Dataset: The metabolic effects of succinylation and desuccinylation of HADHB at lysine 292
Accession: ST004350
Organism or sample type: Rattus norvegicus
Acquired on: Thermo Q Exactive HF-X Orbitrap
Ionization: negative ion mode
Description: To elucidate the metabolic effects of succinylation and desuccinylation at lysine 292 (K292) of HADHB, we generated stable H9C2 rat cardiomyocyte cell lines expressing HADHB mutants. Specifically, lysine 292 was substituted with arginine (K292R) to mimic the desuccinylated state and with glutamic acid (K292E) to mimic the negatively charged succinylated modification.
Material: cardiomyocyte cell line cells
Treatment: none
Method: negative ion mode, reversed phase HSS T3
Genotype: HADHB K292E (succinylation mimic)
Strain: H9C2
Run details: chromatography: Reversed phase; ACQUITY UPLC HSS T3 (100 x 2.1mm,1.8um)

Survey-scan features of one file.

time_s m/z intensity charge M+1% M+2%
58 332.8440 1.3e7 - - -
58 244.0218 7.4e6 - - -
58 266.0037 7.0e6 - - -
58 452.8036 5.2e6 - - -
59 132.9454 1.6e8 - - -
59 154.9273 1.4e8 - - -
59 216.9274 9.5e7 - - -
59 134.9423 5.7e7 - - -
59 156.9245 4.7e7 - - -
59 176.9349 3.8e7 - - -
59 336.8864 3.4e7 - - -
59 274.8869 2.9e7 - - -
59 198.9173 1.4e7 - - -
59 456.8439 1.2e7 - - -
59 394.8442 1.2e7 - - -
59 334.8409 8.1e6 - - -
59 252.9040 7.9e6 - - -
60 276.8837 9.2e6 - - -
60 135.0291 7.2e6 - - -
61 96.9603 8.3e6 - - -
65 197.8074 1.8e7 - - -
65 195.8101 1.4e7 - - -
65 199.8043 8.9e6 - - -
66 133.0129 3.9e7 1 4 -
67 96.9686 1.6e9 1 0 1
67 194.9452 1.4e8 - - -
67 314.9044 3.3e7 - - -
67 434.8643 1.4e7 - - -
67 412.8819 1.2e7 - - -
67 554.8246 8.0e6 - - -
67 532.8419 6.7e6 - - -
67 576.8026 6.3e6 - - -
67 78.9580 2.3e8 - - -
67 249.0393 1.2e7 - - -
67 292.9221 9.4e6 - - -
68 151.0617 5.7e7 1 3 4
68 302.5328 4.7e7 2 23 -
68 305.0681 2.2e7 2 28 -
68 404.0519 1.8e7 - - -
68 134.8936 1.4e7 - - -
68 402.0103 1.1e7 - - -
68 148.0427 8.1e6 - - -
68 187.0389 6.9e6 - - -
69 195.0445 5.4e8 1 7 2
69 89.0235 5.2e8 1 3 1
69 96.9589 4.0e8 - - -
69 306.0754 2.4e8 1 12 5
69 426.0213 1.8e8 1 12 3
69 191.0184 8.7e7 1 5 -
69 402.9938 7.4e7 1 9 3
69 611.1447 5.0e7 1 24 11
69 346.0538 4.9e7 1 11 -
69 606.0754 4.6e7 1 23 -
69 112.9363 3.9e7 - - -
69 199.0364 3.2e7 - - -
69 87.0078 3.0e7 - - -
69 565.0443 3.0e7 1 16 -
69 194.0381 1.9e7 - - -
69 98.9547 1.8e7 - - -
69 540.0509 1.7e7 1 12 -
69 442.0151 1.6e7 - - -
69 505.9884 1.5e7 1 19 -
69 114.0264 1.4e7 - - -
69 125.0000 1.4e7 - - -
69 145.0130 1.3e7 - - -
69 187.0004 1.2e7 - - -
69 323.0273 1.2e7 - - -
69 226.0123 1.1e7 - - -
69 662.1010 1.0e7 - - -
69 760.0809 1.0e7 - - -
69 216.9183 8.5e6 - - -
69 113.0200 8.5e6 - - -
69 328.0592 8.4e6 - - -
69 272.0887 8.3e6 - - -
69 444.0328 7.6e6 - - -
69 184.9853 7.2e6 - - -
69 338.9872 6.4e6 - - -
69 362.0504 5.9e6 - - -
70 128.0341 1.9e8 1 6 -
70 180.0659 4.7e7 1 9 -
70 545.9797 5.7e6 - - -
70 266.0224 4.3e7 1 10 -
70 204.0223 2.0e7 1 10 31
71 168.0460 2.3e8 1 9 -
72 226.0040 6.8e6 - - -
73 137.1301 3.7e8 1 7 -
73 274.8880 6.7e6 - - -
73 288.0053 5.8e6 - - -
73 136.1238 5.7e6 - - -
73 130.0862 2.1e8 1 6 -
73 88.0393 1.0e7 - - -
76 117.0179 1.3e7 1 6 -
77 305.0680 5.3e6 2 34 -
78 289.0087 5.3e6 - - -
79 180.0659 1.6e7 1 13 -
82 87.0078 1.2e7 - - -
83 103.0389 8.1e6 1 7 -
88 178.9720 1.1e7 - - -
89 365.1355 5.5e6 1 22 -
92 115.0390 5.5e7 1 6 1
93 89.0234 5.8e7 - - -
94 87.0078 1.2e7 - - -
99 98.0237 8.7e6 - - -
100 89.0235 5.7e7 - - -
100 101.0232 1.6e7 - - -
100 87.0078 1.3e7 - - -
101 83.0238 6.1e6 - - -
104 164.0710 2.6e8 1 10 1
104 246.0745 1.3e7 1 13 -
104 284.0300 1.0e7 1 10 -
104 222.0297 9.6e6 1 10 31
104 351.1329 7.1e6 1 20 -
104 147.0437 6.3e6 1 8 -
106 83.0241 1.0e7 - - -
109 87.0078 1.2e7 - - -
114 117.0546 1.2e7 1 6 -
117 141.0156 4.3e7 - - -
117 87.0078 1.2e7 - - -
121 218.1030 1.4e8 1 10 1
121 254.0803 6.9e6 1 11 30
122 316.0804 9.9e6 1 9 -
122 338.0623 5.2e6 1 11 -
126 87.0078 1.2e7 - - -
126 116.9711 7.3e6 - - -
132 290.1168 1.2e7 1 15 -
132 121.0808 7.3e6 1 11 -
132 88.0393 6.1e6 - - -
132 83.0240 5.6e6 - - -
133 208.1138 3.9e8 1 12 1
133 207.1070 3.0e7 - - -
133 439.2150 1.5e7 1 28 5
133 417.2347 1.4e7 1 25 5
133 266.0713 1.3e7 1 12 34
133 328.0725 1.2e7 1 12 -
133 306.0918 1.1e7 1 13 -
133 244.0894 9.7e6 1 11 37
133 120.0743 8.0e6 - - -
134 412.2029 8.0e6 1 22 -
134 434.1842 7.9e6 1 26 -
135 203.0822 1.2e8 1 13 1
139 198.0320 2.5e8 1 10 31
139 255.9911 7.6e6 1 11 56
140 280.0350 9.1e6 1 14 33
140 296.0084 5.9e6 - - -
140 317.9926 5.2e6 1 11 38
141 117.0547 1.7e7 1 6 -
141 492.6994 5.5e6 2 41 -
142 181.0495 8.6e6 1 13 -
142 83.0240 6.7e6 - - -
143 87.0078 1.2e7 - - -
147 219.5624 5.3e6 2 23 -
148 167.0195 9.1e6 - - -
150 178.9721 7.4e6 - - -
151 89.0234 4.8e7 - - -
155 129.0547 3.0e8 1 6 -
157 83.0241 5.4e6 - - -
159 134.0464 2.0e7 1 7 -
159 356.1013 1.2e7 1 18 4
159 332.0596 9.9e6 1 15 40
165 88.0393 5.5e6 1 5 -
165 89.0234 4.6e7 - - -
166 165.0177 5.7e6 1 7 -
169 88.0393 5.7e6 - - -
177 88.0393 5.7e6 - - -
178 89.0234 4.3e7 - - -
178 83.0241 5.7e6 - - -
183 87.0440 5.8e6 1 7 -
190 231.0693 4.1e7 1 11 4
193 89.0235 4.6e7 - - -
194 87.0078 1.2e7 - - -
194 112.0506 6.1e6 - - -
200 131.0705 3.9e7 1 6 -
201 186.1126 3.1e7 1 10 -
205 274.1114 1.0e7 1 14 4
207 89.0234 4.3e7 - - -
207 121.0284 2.5e7 1 8 -
207 88.0393 5.7e6 - - -
211 229.1339 2.3e7 1 15 -
213 307.1118 1.0e8 1 16 4
213 351.1010 8.7e6 - - -
213 171.0655 5.3e6 1 9 -
215 89.0234 4.4e7 - - -
215 173.0815 7.8e6 1 10 -
218 88.0393 5.6e6 - - -
221 159.1015 5.6e6 1 8 -
223 151.0387 9.5e6 1 10 -
224 143.0700 6.4e6 1 10 -
226 88.0393 6.0e6 - - -
229 137.0233 1.7e7 1 8 -
237 157.0861 1.1e7 - - -
238 87.0078 1.2e7 - - -
238 88.0393 6.0e6 - - -
239 353.0479 5.8e7 1 21 4
246 234.9998 3.6e8 1 11 10
246 278.9890 2.4e8 1 13 9
246 150.0009 3.0e7 1 10 4
246 232.9842 2.9e7 1 14 6
246 174.9965 1.7e7 1 9 -
246 376.9654 7.5e6 - - -
246 266.9893 7.1e6 1 13 -
246 317.0016 5.8e6 - - -
248 165.0398 1.4e8 - - -
248 225.0616 8.9e7 - - -
248 241.0717 2.9e7 1 11 -
248 149.0086 1.3e7 - - -
248 166.0390 1.2e7 1 8 -
248 226.0613 1.1e7 - - -
248 167.0368 9.2e6 - - -
248 240.0424 6.4e6 - - -
248 227.0567 5.5e6 - - -
249 89.0234 4.4e7 - - -
249 187.0965 4.3e7 1 9 -
250 183.1019 8.3e6 - - -
251 292.1084 8.3e6 1 29 -
251 246.0188 5.4e6 - - -
251 98.0650 5.7e6 - - -
252 126.0600 2.8e9 1 8 -
252 125.0534 1.2e8 - - -
252 275.1105 3.7e7 1 15 -
252 208.0632 2.1e7 1 14 -
252 184.0181 8.3e6 - - -
253 121.0284 1.3e8 1 8 -
255 175.0962 7.0e6 1 11 -
259 223.0277 2.5e7 - - -
259 241.0376 1.0e7 1 19 9
263 182.9880 3.9e7 1 4 -
263 112.9846 2.6e7 - - -
263 214.1446 9.2e6 1 12 -
264 151.0387 5.3e6 - - -
266 329.1910 1.2e7 1 20 -
266 183.1021 9.8e6 1 11 -
267 89.0234 4.3e7 - - -
270 221.0809 2.6e7 1 11 -
273 232.0036 5.6e6 - - -
274 150.0010 1.1e9 1 7 4
274 138.0188 3.8e7 1 7 -
275 223.0277 3.1e7 - - -
275 241.0377 1.3e7 1 17 10
275 224.0274 5.2e6 - - -
278 183.1019 1.3e7 1 12 -
278 87.0078 1.2e7 - - -
278 141.0156 2.9e7 - - -
278 255.2320 1.9e7 - - -
278 225.1123 1.1e7 1 12 -
278 159.1015 6.2e6 1 8 -
279 201.1130 9.5e6 1 11 -
283 171.1015 4.7e7 1 10 -
283 192.0485 9.6e6 1 12 4
283 333.0917 6.6e6 1 19 -
287 89.0234 4.2e7 - - -
289 228.1597 3.0e7 1 13 -
289 470.1409 9.5e6 1 25 11
290 173.1170 1.1e7 1 10 -
292 126.1444 3.7e8 1 6 1
292 125.1382 6.6e7 - - -
292 208.1477 6.0e6 1 9 -
293 124.1321 5.6e6 - - -
293 89.0234 4.2e7 - - -
293 87.0078 1.1e7 - - -
294 115.0754 1.5e7 1 7 -
294 149.0597 6.6e6 1 14 -
294 135.0442 6.2e6 1 7 -
295 183.0040 4.2e7 1 6 1
300 197.1178 3.6e7 1 13 2
301 169.0857 7.3e6 1 9 -
302 119.0338 5.1e7 - - -
304 161.0595 5.9e7 1 11 -
304 146.0363 3.0e7 1 10 -
304 221.0809 1.8e7 1 12 -
304 188.9508 1.3e7 1 10 65
304 133.0648 1.0e7 1 10 -
305 215.1288 7.9e6 1 13 -
305 165.9781 7.2e6 1 7 10
311 242.1750 3.4e8 1 15 1
311 278.1531 9.5e6 1 18 38
311 253.1439 6.4e6 1 13 -
311 185.1177 5.3e6 - - -
312 173.1170 5.9e6 - - -
313 201.1129 6.3e6 1 11 -
314 152.0341 1.4e7 1 7 -
314 78.9580 8.4e6 - - -
316 223.0279 1.2e7 - - -
317 89.0234 3.7e7 - - -
318 149.0597 6.2e7 1 9 -
321 163.0752 7.9e7 1 13 -
323 259.0968 2.1e7 1 13 -
323 291.1245 5.3e6 1 16 -
323 265.1441 8.5e6 1 16 -
327 229.1433 7.0e6 1 16 -
329 411.3057 5.9e7 1 37 7
329 197.0201 6.3e6 - - -
329 447.2819 5.8e6 1 40 32
331 249.1130 7.5e6 1 14 -
332 129.0909 1.4e7 1 8 -
332 199.0968 8.1e6 1 11 -
333 261.1122 4.4e7 1 16 -
335 241.1441 2.1e7 1 15 -
335 221.0809 1.4e7 1 11 -
335 197.1539 7.4e6 1 16 -
335 183.1022 5.2e7 1 11 1
335 139.1115 1.7e7 1 10 -
335 297.0471 8.6e6 1 24 -
337 89.0235 3.4e7 - - -
337 213.1492 5.6e6 1 14 -
339 215.1288 1.6e7 1 12 -
339 234.9756 5.3e6 - - -
342 199.1329 6.1e6 1 13 -
343 297.0469 2.7e7 1 27 16
343 223.0276 1.5e7 1 18 -
343 315.0567 5.4e6 1 33 17
344 309.1351 5.2e6 1 20 -
344 251.1279 1.6e7 1 16 -
344 249.1128 5.6e6 1 13 -
347 197.1181 1.4e7 1 12 -
349 243.1602 9.5e6 1 16 -
349 88.0393 5.7e6 - - -
350 197.0201 1.7e7 1 7 -
351 241.1440 6.3e6 - - -
353 89.0234 4.2e7 - - -
353 270.2072 1.5e7 1 10 -
353 143.1067 1.5e7 - - -
353 87.0078 1.3e7 - - -
353 276.1595 8.1e6 - - -
353 285.2065 5.5e6 1 21 -
353 239.0593 1.5e9 1 18 10
353 223.0276 9.3e8 1 16 10
353 275.0360 2.0e7 1 23 39
353 299.0802 1.3e7 1 21 14
353 241.0396 1.1e7 1 17 -
353 226.0242 9.4e6 - - -
353 91.0213 7.3e6 - - -
353 313.0785 6.4e6 - - -
355 163.0751 2.4e7 - - -
355 206.1172 1.2e7 - - -
356 761.5789 9.4e6 1 49 -
356 818.5926 6.3e6 - - -
356 253.1438 3.8e7 1 14 -
356 209.1539 2.3e7 1 13 -
359 411.3056 1.1e9 1 36 7
359 823.6220 4.5e8 1 77 28
359 447.2802 1.3e8 1 37 37
359 471.3248 7.9e7 1 35 8
359 509.2840 2.8e7 1 42 12
359 91.5127 1.7e7 - - -
359 117.9276 1.5e7 1 9 -
359 410.3001 1.5e7 - - -
359 845.5957 1.4e7 1 68 -
359 822.6088 1.3e7 - - -
359 91.6245 1.2e7 - - -
359 102.8248 8.9e6 - - -
359 474.2995 8.4e6 1 28 -
359 859.5990 8.1e6 1 72 55
359 114.9331 6.4e6 - - -
359 91.5165 5.8e6 - - -
359 102.8293 5.6e6 - - -
359 511.2267 5.5e6 1 50 -
359 116.9276 1.2e8 - - -
359 325.2006 5.7e6 - - -
361 161.0595 1.1e7 - - -
361 146.0362 7.2e6 - - -
362 556.4194 9.2e6 - - -
362 493.3092 6.5e6 1 50 -
362 144.1099 1.2e9 1 8 1
362 143.1067 5.7e7 - - -
362 225.1488 9.8e6 - - -
362 226.1130 8.5e6 1 10 -
362 204.1319 5.2e6 - - -
364 89.0235 3.3e7 - - -
367 177.0916 1.9e7 1 13 -
368 293.1750 2.3e7 1 18 -
368 236.1048 6.9e6 1 21 -
369 167.1064 1.1e7 1 8 -
370 155.1066 8.9e6 1 9 -
371 87.0078 9.0e6 - - -
371 221.1021 2.0e7 1 13 7
371 281.1248 7.7e6 1 18 -
372 149.0597 5.4e6 1 11 -
373 473.2178 6.0e6 1 33 -
374 259.0968 7.4e6 1 15 -
374 299.0255 6.4e6 1 26 -
376 194.0816 5.2e6 - - -
377 247.1327 8.0e6 1 17 -
377 395.3108 3.4e7 1 41 11
377 455.3324 1.1e7 1 41 13
378 87.0440 5.7e6 - - -
380 489.2129 1.3e7 1 24 6
381 211.1334 1.3e8 1 13 1
381 239.1286 3.7e7 1 13 -
381 167.1434 1.6e7 1 12 -
381 251.1279 9.6e6 1 16 -
381 154.0625 9.0e6 - - -
382 195.1382 1.8e7 1 10 -
382 818.5957 1.8e7 - - -
382 526.3167 9.3e6 1 24 10
382 792.5714 6.6e6 1 45 -
383 160.1407 7.0e8 1 10 -
383 722.5134 1.0e7 1 46 -
383 436.3375 8.7e6 1 44 13
383 242.1441 7.4e6 - - -
383 157.1220 2.5e8 1 10 1
